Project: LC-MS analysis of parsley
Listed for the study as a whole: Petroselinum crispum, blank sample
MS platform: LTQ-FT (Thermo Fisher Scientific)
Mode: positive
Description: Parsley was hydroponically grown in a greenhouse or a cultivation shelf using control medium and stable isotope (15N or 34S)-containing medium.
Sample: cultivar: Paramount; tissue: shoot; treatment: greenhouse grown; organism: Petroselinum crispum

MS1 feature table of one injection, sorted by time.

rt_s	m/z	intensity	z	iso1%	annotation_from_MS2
3123	651.1545	1.9e6	1	26
3126	607.1650	1.7e6	1	26
3126	466.2644	6.3e5	1	19
3128	751.2065	2.0e6	1	33
3128	693.1661	6.0e5	1	32
3134	651.1548	1.6e6	1	26
3134	442.2647	1.6e5	1	17
3144	721.2333	6.3e5	1	33
3148	695.1802	2.3e6	1	28
3160	665.1712	1.6e5	1	33
3164	827.2022	1.9e5	1	41
3177	533.1949	2.0e5	1	25
3179	797.1914	3.6e5	1	38
3185	637.1762	1.8e5	1	34
3198	466.2644	2.4e5	1	19
3219	635.1593	1.7e6	1	26
3251	655.1648	7.1e5	1	29
3258	807.2319	1.6e6	1	37
3264	635.1970	1.5e5	1	31
3287	625.1538	1.7e6	1	30
3287	642.1817	2.3e5	1	29
3292	651.1551	6.0e5	1	29
3298	490.1705	2.8e5	1	22
3298	309.0967	1.8e5	1	13
3302	1083.4271	1.8e5	1	56
3330	655.1656	2.4e5	1	31
3338	453.1391	3.8e5	1	21
3340	617.1859	1.0e6	1	27
3340	634.2127	7.3e5	1	29
3349	395.0970	8.5e5	1	15
3351	559.1437	2.8e6	1	24
3351	576.1704	1.7e6	1	27
3351	1117.2849	2.4e5	1	60
3351	1134.3104	2.0e5	1	58
3363	490.1706	2.3e5	1	24
3385	634.2123	4.0e6	1	27
3389	1250.3968	8.2e5	1	64
3389	678.3065	7.6e5	1	32
3391	617.1857	4.9e6	1	29
3391	1233.3693	1.0e6	1	59
3391	1069.3209	9.9e5	1	55
3391	634.1951	1.4e5	1	33
3393	453.1386	5.8e6	1	18
3393	471.1495	2.1e6	1	17
3393	905.2731	9.2e5	1	42
3394	721.1988	2.9e5	1	34
3396	435.1291	1.6e5	-	-
3400	1192.3548	4.5e5	1	65
3402	1175.3261	7.2e5	1	58
3402	847.2307	5.8e5	1	39
3402	1011.2788	4.1e5	1	50
3402	309.0970	2.8e5	1	15
3404	490.1712	2.0e5	1	27
3412	561.1511	1.5e5	1	21
3414	413.1077	1.6e6	1	15
3414	790.1920	7.0e5	-	-
3414	1183.2805	1.6e5	-	-
3415	395.0967	7.1e6	1	14
3415	807.1994	3.2e5	1	38
3415	559.1313	1.7e5	1	34
3415	541.1348	1.4e5	1	35
3418	559.1439	4.8e6	1	25
3418	576.1707	3.1e6	1	25
3418	953.2364	7.2e5	1	48
3418	436.1242	2.5e5	1	20
3420	1117.2822	2.4e6	1	55
3420	789.1874	2.1e6	-	-
3420	791.1947	1.8e5	-	-
3427	1134.3099	1.1e6	1	59
3439	651.1555	2.3e5	1	29
3443	833.2491	3.5e5	1	39
3449	473.1440	1.6e5	1	26
3475	651.1549	2.6e5	1	28
3505	305.1017	2.8e5	1	14
3507	490.1705	1.9e5	1	24
3517	735.2113	9.5e5	1	31
3530	559.1443	1.9e5	1	28
3549	634.2125	1.8e5	1	32
3551	801.2227	1.6e5	1	37
3591	651.1548	3.2e5	1	28
3591	559.1441	2.9e5	1	27
3591	576.1706	2.5e5	1	26
3622	651.1546	3.2e5	1	29
3675	651.1546	3.2e5	1	27
3700	651.1546	3.2e5	1	30
3700	745.0927	2.2e5	1	32
3851	926.4658	2.8e5	1	45
3855	316.2844	1.5e5	1	20
4218	550.2576	2.6e5	1	25
4302	247.0599	2.4e5	1	12
4306	217.0493	4.4e5	1	9
4314	217.0493	6.9e5	-	-
4322	694.3995	5.3e5	1	29
4322	677.3732	2.7e5	1	33
4324	217.0494	6.1e5	1	13
4347	599.4085	4.1e5	1	41
4372	404.2062	4.6e5	1	19
4372	387.1798	3.7e5	1	20
4372	790.3790	2.2e5	1	48
4394	504.3162	4.9e5	1	24
4394	469.2792	2.0e5	1	24
4402	253.0855	4.4e6	-	-
4412	253.0855	8.9e6	1	11
4412	505.1639	1.8e6	1	30
4447	724.4317	1.9e5	1	30
4462	259.1803	1.6e5	1	17
4466	680.4055	3.6e5	1	29
4483	636.3793	5.7e5	1	23
4504	592.3531	7.5e5	1	19
4524	548.3273	7.3e5	1	17
4533	317.1017	3.0e5	1	16
4545	573.1753	4.3e5	1	36
4545	287.0875	2.1e5	-	-
4545	590.2017	1.5e5	1	30
4547	287.0908	1.1e7	1	12
4549	504.3016	6.2e5	1	20
4553	746.2805	1.8e5	1	45
4574	460.2750	6.6e5	1	15
4580	220.1694	2.9e5	1	19
4594	220.1694	9.7e5	1	13
4594	518.3235	1.9e5	1	32
4596	439.3313	4.3e5	1	30
4599	220.1694	1.0e6	1	0
4605	416.2489	2.7e5	1	17
4645	1102.8187	2.1e5	1	14
4645	1102.5680	1.5e5	2	125
4692	209.1170	9.2e5	1	12
4692	250.1436	5.1e5	1	15
4692	194.0937	1.9e5	1	11
4692	194.0930	1.5e5	1	14
4698	478.2920	7.2e5	1	22
4704	209.1171	8.1e5	-	-
4729	359.2211	8.9e5	1	20
4729	341.2109	3.6e5	1	21
4729	376.2479	2.3e5	1	20
4767	672.4155	4.3e5	1	30
4767	655.3894	3.0e5	1	29
4777	478.2920	9.3e5	1	20	LPE 18:2, C23H44NO7P [M+H]+
4826	234.1850	4.3e5	1	15
4828	520.3389	8.0e5	1	24
4864	532.3474	3.8e5	1	24
4915	520.3387	1.9e6	1	23
4984	433.2579	1.1e6	1	23
4984	450.2846	5.5e5	1	22
4996	373.2367	2.7e6	1	19
4996	371.2216	3.8e5	1	21
4998	355.2264	1.3e6	1	19
4998	390.2637	5.8e5	1	20
4998	395.2192	1.8e5	1	28
4998	767.4494	1.5e5	1	45
5009	454.2921	1.3e6	1	18
5034	450.2847	1.6e5	1	22
5081	343.2263	7.3e5	1	19
5180	248.2008	2.2e5	1	13
5190	301.1066	1.0e6	1	14
5212	496.3388	1.7e6	1	21
5246	541.1855	1.5e5	1	35
5248	271.0961	2.9e6	1	12
5308	534.2942	1.6e5	1	15
5453	352.2480	2.5e5	1	19
5710	645.4003	1.5e5	1	37
5712	663.4107	2.1e5	1	37
5720	698.4458	1.4e6	1	34
5751	710.4472	3.4e5	1	36
5755	371.2212	1.0e6	1	20
5761	393.2036	2.5e5	1	21
5880	738.4299	6.9e5	1	38
5899	694.4033	9.7e5	1	37
5920	650.3773	1.1e6	1	32
5941	606.3512	1.5e6	1	28
5949	617.4203	2.9e5	1	38
5961	562.3250	2.6e6	1	23
5961	599.4096	5.4e5	1	38
5961	583.2558	2.0e5	1	14
5961	567.2819	2.0e5	1	17
5961	545.3002	1.7e5	1	18
5963	938.5645	1.5e5	1	52
5969	633.4159	2.2e5	1	39
5970	700.4643	1.7e5	1	35
5983	518.2988	3.0e6	1	15
5983	523.2552	4.3e5	1	14
5983	539.2295	2.3e5	1	16
5983	501.2735	2.0e5	1	15
6006	474.2727	2.4e6	1	11
6006	479.2290	3.9e5	1	15
6006	457.2470	2.6e5	1	13
6006	495.2030	2.1e5	1	12
6006	488.2895	1.9e5	1	12
6009	794.5057	4.2e5	1	41
6014	430.2468	1.4e6	1	13
6014	435.2027	2.2e5	1	14
6022	386.2210	1.5e5	1	15
6034	972.5793	2.2e5	1	53
6038	726.4786	9.7e5	1	36
6042	794.5061	1.9e5	1	48
6044	615.4039	1.7e6	1	38
6046	928.5514	9.4e5	1	44
6056	738.4803	1.8e5	1	39
6058	884.5233	2.5e6	1	50
6058	905.4556	1.7e5	1	50
6066	618.4290	2.5e5	1	29
6071	840.4974	5.8e6	1	48
6071	861.4294	5.1e5	1	42
6071	845.4564	1.8e5	1	42
6075	452.2438	1.7e5	1	24
6085	796.4715	1.2e7	1	48
6085	817.4028	9.0e5	1	38
6085	801.4295	4.1e5	1	38
6087	779.4483	3.2e5	1	38
6096	780.5280	2.2e5	1	43
6097	336.3265	1.7e5	1	25
6099	752.4457	2.1e7	1	47
6099	773.3766	1.7e6	1	41
6099	757.4029	1.2e6	1	33
6099	735.4218	5.5e5	1	36
6099	766.4643	2.4e5	1	33
6099	645.3713	1.9e5	1	29
6106	643.5891	1.7e5	1	29
6112	729.3501	2.2e6	1	32
6112	722.4378	4.3e5	1	28
6112	601.3453	3.9e5	1	25
6113	708.4193	2.8e7	1	43
6113	713.3763	1.9e6	1	33
6113	691.3956	6.1e5	1	28
6120	680.4821	4.5e5	1	41
6126	664.3933	3.4e7	1	43
6126	669.3499	2.6e6	1	33
6126	685.3236	2.6e6	1	35
6126	678.4113	7.5e5	1	25
6126	557.3183	6.9e5	1	15
6126	647.3689	6.8e5	1	24
6126	692.4272	2.0e5	1	30
6128	664.3741	6.2e5	1	40
6128	748.4541	2.2e5	1	33
6133	663.4559	3.1e5	-	-
6134	680.4819	4.9e5	1	38
6137	622.3639	1.3e6	1	58
6140	620.3853	3.7e5	1	39
6140	620.3323	3.0e5	1	41
6141	620.3670	3.8e7	1	38
6141	625.3232	3.5e6	1	36
6141	634.3848	1.1e6	1	23
6141	513.2920	1.0e6	1	13
6141	704.4275	5.0e5	1	31
6141	603.3430	4.1e5	1	18
6141	690.4124	3.3e5	1	34
6141	648.4010	3.2e5	1	24
6141	687.4124	2.2e5	1	30
6141	673.3969	2.1e5	1	28
6143	641.2973	3.2e6	1	34
6148	680.4819	4.0e5	1	48
6154	708.4222	1.6e5	1	33
6155	576.3566	2.9e5	1	7
6155	576.3113	2.2e5	1	43
6157	576.3408	2.8e7	1	37
6157	590.3578	1.6e6	1	19
6157	469.2652	1.2e6	1	14
6157	660.4007	8.2e5	1	24
6157	604.3743	5.2e5	1	19
6157	646.3852	4.9e5	1	23
6157	643.3855	2.4e5	1	26
6157	629.3699	2.1e5	1	17
6157	487.2762	1.5e5	1	17
6159	581.2965	4.4e6	1	26
6159	597.2708	2.8e6	1	22
6165	680.4819	3.4e5	1	42
6166	664.3956	3.5e5	1	26
6171	554.2431	1.6e5	-	-
6171	547.3292	1.6e5	-	-
6172	532.3145	2.3e7	1	29
6172	537.2702	4.5e6	1	16
6172	546.3310	1.7e6	1	16
6172	616.3732	1.4e6	1	21
6172	425.2388	7.7e5	1	16
6172	602.3580	7.1e5	1	16
6172	599.3587	1.7e5	1	16
6172	533.3005	1.4e5	-	-
6174	553.2446	2.0e6	1	14
6174	560.3472	6.0e5	1	16
6181	538.2688	1.7e5	-	-
6183	491.3158	8.2e5	1	30
6183	620.3685	5.4e5	1	22
6183	680.4815	1.6e5	1	43
6184	513.2982	3.1e5	1	30
6184	898.5432	2.5e5	1	39
6190	516.3208	5.4e5	1	7
6190	573.3505	1.7e5	-	-
6191	502.3047	1.3e6	1	14
6191	572.3469	1.1e6	1	16
6191	558.3315	4.6e5	1	16
6191	381.2126	4.0e5	1	16
6191	494.2426	1.8e5	-	-
6193	488.2884	1.5e7	1	21
6193	493.2440	2.7e6	1	13
6193	509.2184	1.3e6	1	14
6195	489.2843	2.6e5	-	-
6195	494.2452	1.9e5	-	-
6198	576.3422	6.9e5	1	13
6200	854.5165	2.8e5	1	44
6209	617.4201	1.1e6	1	37
6213	810.4898	2.5e5	1	40
6214	444.2623	3.3e6	1	12
6214	465.1927	3.2e5	1	15
6214	445.2628	2.6e5	1	9
6216	449.2186	4.1e5	1	16
6216	532.3160	3.5e5	1	17
6216	458.2790	1.9e5	1	19
6216	528.3211	1.8e5	1	19
6229	766.4637	2.0e5	1	40
6236	599.4086	1.2e7	1	46
6236	583.4155	2.2e5	1	41
6236	435.2899	1.5e5	1	27
6238	615.4050	5.6e5	1	38
6262	926.5852	5.2e5	1	50
6267	505.3307	2.9e6	1	32
6267	527.3132	9.8e5	1	34
6267	1031.6395	6.4e5	1	71
6267	1026.6843	4.0e5	1	63
6267	536.3740	3.6e5	1	33
6267	543.2880	3.0e5	1	29
6267	550.3900	1.5e5	1	31
6281	583.4153	1.5e5	1	21
6309	651.1542	1.6e6	1	27
